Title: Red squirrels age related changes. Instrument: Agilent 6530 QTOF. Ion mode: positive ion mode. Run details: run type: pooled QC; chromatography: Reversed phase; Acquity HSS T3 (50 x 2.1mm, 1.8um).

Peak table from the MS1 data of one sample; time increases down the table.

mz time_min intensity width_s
158.962 0.29 3.5e3 10
158.965 0.35 3.4e3 6
128.019 0.50 8.6e3 3
142.033 0.50 5.4e3 3
184.984 0.50 4.6e3 3
143.959 0.50 4.4e3 4
99.978 0.50 3.6e3 3
112.103 0.50 3.2e3 4
114.988 0.51 7.9e3 3
141.004 0.51 6.2e3 3
68.983 0.51 6.0e3 3
66.019 0.51 5.7e3 3
265.015 0.51 3.6e3 3
129.979 0.51 2.4e3 3
130.966 0.51 2.4e3 3
225.989 0.52 6.9e3 3
198.941 0.52 6.7e3 3
239.967 0.52 6.1e3 3
214.918 0.52 2.4e3 3
130.086 0.53 1.0e4 2
116.071 0.53 1.0e4 2
203.223 0.53 6.2e3 4
115.086 0.53 5.9e3 2
204.957 0.54 1.0e4 3
64.016 0.54 9.5e3 2
152.946 0.54 5.3e3 2
220.935 0.54 5.0e3 2
274.944 0.54 3.5e3 2
408.920 0.54 1.4e4 3
340.932 0.54 9.8e3 2
680.868 0.54 9.1e3 3
288.922 0.54 8.9e3 4
476.907 0.54 8.9e3 3
748.857 0.54 8.2e3 2
544.894 0.54 8.0e3 3
612.884 0.54 7.9e3 3
169.095 0.54 6.1e3 3
424.896 0.54 6.0e3 3
155.078 0.54 5.1e3 4
560.872 0.54 4.0e3 2
